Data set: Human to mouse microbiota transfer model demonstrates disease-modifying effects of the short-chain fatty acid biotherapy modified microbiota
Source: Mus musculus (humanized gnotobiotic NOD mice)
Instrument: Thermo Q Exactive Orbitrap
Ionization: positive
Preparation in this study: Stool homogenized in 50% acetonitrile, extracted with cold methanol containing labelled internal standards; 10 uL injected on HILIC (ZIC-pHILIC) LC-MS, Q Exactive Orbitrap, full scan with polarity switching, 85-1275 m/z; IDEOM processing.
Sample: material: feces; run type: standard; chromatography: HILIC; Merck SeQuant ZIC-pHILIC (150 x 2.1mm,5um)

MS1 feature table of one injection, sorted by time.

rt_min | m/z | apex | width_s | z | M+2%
27.47 | 217.180 | 5.0e5 | 25 | - | -
27.47 | 261.110 | 4.3e5 | 7 | - | -
27.47 | 181.123 | 4.2e5 | 5 | - | -
27.47 | 92.043 | 3.4e5 | 50 | - | -
27.49 | 271.202 | 7.1e5 | 18 | - | -
27.49 | 105.034 | 6.7e5 | 20 | - | -
27.49 | 406.223 | 6.6e5 | 13 | - | -
27.49 | 290.187 | 6.2e5 | 18 | - | -
27.49 | 97.684 | 6.0e5 | 28 | - | -
27.49 | 182.118 | 5.9e5 | 23 | - | -
27.49 | 216.196 | 5.6e5 | 20 | - | -
27.49 | 379.238 | 5.2e5 | 16 | - | -
27.49 | 199.181 | 5.0e5 | 17 | - | -
27.49 | 317.191 | 4.7e5 | 13 | - | -
27.49 | 117.091 | 4.7e5 | 24 | - | -
27.49 | 157.134 | 4.0e5 | 15 | - | -
27.49 | 173.129 | 3.8e5 | 7 | - | -
27.50 | 343.307 | 8.9e5 | 36 | - | -
27.50 | 313.176 | 7.5e5 | 27 | - | -
27.50 | 186.186 | 7.0e5 | 14 | - | -
27.50 | 223.153 | 6.4e5 | 11 | - | -
27.50 | 370.233 | 6.4e5 | 22 | - | -
27.50 | 287.222 | 5.9e5 | 14 | - | -
27.50 | 85.189 | 5.8e5 | 56 | - | -
27.50 | 219.175 | 4.9e5 | 20 | - | -
27.50 | 250.180 | 4.7e5 | 18 | - | -
27.50 | 167.107 | 4.6e5 | 7 | - | -
27.50 | 270.244 | 4.5e5 | 18 | - | -
27.50 | 316.285 | 4.4e5 | 20 | - | -
27.50 | 178.059 | 4.3e5 | 10 | - | -
27.50 | 198.149 | 4.2e5 | 14 | - | -
27.50 | 85.127 | 3.4e5 | 49 | - | -
27.52 | 100.112 | 9.6e5 | 27 | - | -
27.52 | 226.181 | 8.0e5 | 17 | - | -
27.52 | 453.430 | 7.3e5 | 14 | - | -
27.52 | 353.207 | 6.8e5 | 21 | - | -
27.52 | 211.170 | 3.7e5 | 8 | - | -
27.53 | 208.170 | 9.3e5 | 20 | - | -
27.53 | 227.139 | 8.7e5 | 9 | - | -
27.53 | 329.006 | 8.1e5 | 22 | - | -
27.53 | 292.191 | 7.9e5 | 23 | - | -
27.53 | 259.169 | 7.8e5 | 13 | - | -
27.53 | 187.145 | 7.5e5 | 30 | - | -
27.53 | 194.155 | 6.8e5 | 21 | - | -
27.53 | 277.731 | 6.7e5 | 10 | - | -
27.53 | 228.150 | 5.9e5 | 16 | - | -
27.53 | 200.074 | 5.6e5 | 16 | - | -
27.53 | 222.186 | 5.5e5 | 14 | - | -
27.53 | 680.453 | 5.4e5 | 16 | - | -
27.53 | 240.160 | 5.3e5 | 16 | - | -
27.53 | 109.101 | 5.1e5 | 8 | - | -
27.53 | 250.051 | 4.9e5 | 6 | - | -
27.53 | 205.087 | 4.0e5 | 14 | - | -
27.55 | 249.206 | 8.1e5 | 32 | - | -
27.55 | 155.107 | 6.6e5 | 29 | - | -
27.55 | 198.186 | 5.9e5 | 22 | - | -
27.55 | 310.201 | 5.8e5 | 22 | - | -
27.55 | 374.237 | 5.6e5 | 19 | - | -
27.55 | 371.328 | 5.3e5 | 6 | - | -
27.55 | 100.109 | 5.2e5 | 15 | - | -
27.55 | 130.086 | 3.9e5 | 7 | - | -
27.55 | 169.134 | 3.5e5 | 16 | - | -
27.56 | 154.123 | 6.8e5 | 26 | - | -
27.56 | 156.102 | 5.7e5 | 28 | - | -
27.56 | 274.181 | 5.5e5 | 24 | - | -
27.56 | 210.149 | 5.3e5 | 16 | - | -
27.56 | 193.134 | 5.0e5 | 11 | - | -
27.56 | 252.159 | 4.7e5 | 7 | - | -
27.56 | 159.113 | 4.5e5 | 20 | - | -
27.56 | 473.380 | 3.6e5 | 5 | - | -
27.56 | 128.107 | 3.6e5 | 12 | - | -
27.58 | 210.186 | 9.7e5 | 19 | - | -
27.58 | 248.165 | 9.0e5 | 20 | - | -
27.58 | 453.258 | 8.0e5 | 7 | - | -
27.58 | 173.165 | 6.1e5 | 22 | - | -
27.58 | 210.124 | 2.9e5 | 14 | - | -
27.59 | 129.102 | 9.0e5 | 16 | - | -
27.59 | 227.153 | 8.5e5 | 16 | - | -
27.59 | 311.233 | 4.3e5 | 6 | - | -
27.59 | 308.280 | 3.8e5 | 5 | - | -
27.61 | 171.150 | 9.4e5 | 28 | - | -
27.61 | 286.310 | 4.2e5 | 4 | - | -
27.62 | 170.118 | 6.8e5 | 39 | - | -
27.62 | 340.093 | 5.4e5 | 13 | - | -
27.62 | 145.097 | 5.0e5 | 19 | - | -
27.64 | 195.124 | 8.9e5 | 7 | - | -
27.64 | 247.181 | 6.6e5 | 18 | - | -
27.66 | 152.119 | 5.9e5 | 15 | - | -
27.66 | 200.165 | 5.8e5 | 23 | - | -
27.66 | 163.123 | 5.3e5 | 13 | - | -
27.67 | 113.071 | 4.4e5 | 20 | - | -
27.69 | 236.074 | 7.6e5 | 26 | - | -
27.72 | 340.805 | 9.5e5 | 7 | - | -
27.73 | 152.120 | 7.2e5 | 9 | - | -
27.73 | 155.082 | 4.0e5 | 33 | - | -
27.73 | 219.048 | 3.8e5 | 11 | - | -
27.73 | 152.058 | 2.8e5 | 11 | - | -
27.75 | 152.128 | 5.4e5 | 8 | - | -
27.75 | 374.238 | 4.8e5 | 20 | - | -
27.78 | 253.047 | 7.7e5 | 13 | - | -
27.78 | 222.113 | 5.9e5 | 33 | - | -
27.78 | 277.731 | 4.1e5 | 48 | - | -
27.81 | 462.851 | 6.5e5 | 5 | - | -
27.82 | 218.155 | 5.7e5 | 24 | - | -
27.84 | 152.087 | 6.7e5 | 12 | - | -
27.84 | 214.100 | 4.1e5 | 17 | - | -
27.84 | 370.233 | 3.6e5 | 24 | - | -
27.84 | 151.087 | 2.6e5 | 10 | - | -
27.84 | 128.107 | 2.4e5 | 16 | - | -
27.86 | 340.717 | 9.0e5 | 6 | - | -
27.86 | 453.241 | 8.3e5 | 9 | - | -
27.86 | 152.130 | 7.0e5 | 7 | - | -
27.86 | 680.453 | 4.0e5 | 7 | - | -
27.86 | 89.071 | 3.1e5 | 18 | - | -
27.87 | 152.094 | 7.6e5 | 18 | - | -
27.87 | 340.423 | 4.1e5 | 6 | - | -
27.87 | 193.097 | 3.1e5 | 4 | - | -
27.87 | 191.165 | 2.6e5 | 15 | - | -
27.89 | 302.566 | 4.6e5 | 9 | - | -
27.89 | 169.134 | 3.1e5 | 9 | - | -
27.89 | 296.918 | 3.0e5 | 11 | - | -
27.89 | 127.087 | 2.9e5 | 8 | - | -
27.90 | 97.991 | 5.0e5 | 42 | - | -
27.90 | 227.139 | 5.0e5 | 7 | - | -
27.90 | 461.857 | 4.4e5 | 8 | - | -
27.92 | 152.097 | 5.5e5 | 6 | - | -
27.92 | 453.431 | 4.9e5 | 5 | - | -
27.92 | 340.817 | 4.7e5 | 9 | - | -
27.92 | 202.217 | 4.3e5 | 20 | - | -
27.92 | 343.295 | 3.5e5 | 20 | - | -
27.93 | 168.946 | 6.4e5 | 36 | - | -
27.93 | 143.040 | 4.1e5 | 15 | - | -
27.93 | 150.092 | 3.7e5 | 17 | - | -
27.95 | 340.795 | 5.4e5 | 10 | - | -
27.95 | 177.128 | 2.4e5 | 7 | - | -
27.96 | 234.918 | 7.0e5 | 20 | - | -
27.96 | 186.149 | 3.7e5 | 10 | - | -
27.96 | 182.118 | 3.2e5 | 6 | - | -
27.96 | 105.034 | 2.7e5 | 8 | - | -
27.96 | 130.967 | 2.2e5 | 6 | - | -
27.98 | 152.118 | 6.7e5 | 7 | - | -
27.98 | 340.094 | 5.2e5 | 11 | - | -
27.98 | 152.058 | 2.5e5 | 6 | - | -
27.99 | 213.178 | 7.6e5 | 27 | - | -
27.99 | 139.018 | 4.4e5 | 31 | - | -
27.99 | 165.066 | 3.8e5 | 19 | - | -
27.99 | 183.081 | 2.2e5 | 8 | - | -
28.01 | 152.120 | 8.1e5 | 13 | - | -
28.01 | 340.706 | 5.4e5 | 12 | - | -
28.01 | 453.259 | 5.1e5 | 24 | - | -
28.02 | 404.235 | 2.9e5 | 6 | - | -
28.04 | 139.050 | 2.6e5 | 12 | - | -
28.04 | 243.207 | 2.6e5 | 21 | - | -
28.06 | 340.718 | 9.2e5 | 14 | - | -
28.06 | 340.180 | 9.0e5 | 15 | - | -
28.06 | 340.830 | 6.5e5 | 7 | - | -
28.06 | 453.453 | 5.9e5 | 7 | - | -
28.06 | 250.052 | 4.6e5 | 25 | - | -
28.06 | 212.165 | 4.2e5 | 14 | - | -
28.06 | 155.107 | 3.0e5 | 22 | - | -
28.06 | 128.071 | 2.4e5 | 6 | - | -
28.07 | 193.134 | 2.2e5 | 6 | - | -
28.09 | 243.171 | 3.0e5 | 10 | - | -
28.10 | 152.087 | 7.3e5 | 5 | - | -
28.10 | 340.694 | 6.9e5 | 5 | - | -
28.10 | 453.240 | 6.6e5 | 7 | - | -
28.10 | 227.139 | 4.8e5 | 7 | - | -
28.10 | 316.189 | 4.3e5 | 25 | - | -
28.10 | 197.129 | 4.1e5 | 14 | - | -
28.10 | 340.104 | 4.0e5 | 5 | - | -
28.10 | 173.129 | 2.6e5 | 11 | - | -
28.12 | 340.805 | 9.1e5 | 15 | - | -
28.12 | 340.429 | 4.9e5 | 6 | - | -
28.13 | 122.060 | 4.7e5 | 16 | - | -
28.13 | 332.258 | 4.2e5 | 9 | - | -
28.13 | 170.118 | 3.5e5 | 29 | - | -
28.15 | 349.264 | 5.9e5 | 7 | - | -
28.15 | 703.500 | 3.2e5 | 8 | - | -
28.15 | 109.101 | 2.7e5 | 8 | - | -
28.15 | 316.285 | 2.2e5 | 6 | - | -
28.16 | 462.355 | 6.6e5 | 19 | - | -
28.16 | 340.096 | 4.3e5 | 4 | - | -
28.16 | 271.227 | 4.2e5 | 42 | - | -
28.16 | 91.054 | 2.5e5 | 20 | - | -
28.18 | 194.155 | 2.9e5 | 7 | - | -
28.19 | 462.851 | 3.6e5 | 16 | - | -
28.19 | 182.154 | 2.4e5 | 8 | - | -
28.21 | 453.450 | 7.3e5 | 6 | - | -
28.21 | 228.232 | 3.1e5 | 19 | - | -
28.21 | 118.086 | 2.8e5 | 24 | - | -
28.22 | 379.278 | 4.2e5 | 27 | - | -
28.22 | 159.113 | 2.8e5 | 21 | - | -
28.24 | 227.153 | 5.2e5 | 46 | - | -
28.24 | 85.127 | 2.4e5 | 10 | - | -
28.24 | 404.235 | 2.4e5 | 9 | - | -
28.26 | 340.718 | 8.4e5 | 16 | - | -
28.26 | 95.061 | 6.0e5 | 57 | - | -
28.26 | 103.054 | 4.5e5 | 71 | - | -
28.26 | 202.217 | 3.0e5 | 15 | - | -
28.27 | 236.074 | 3.3e5 | 28 | - | -
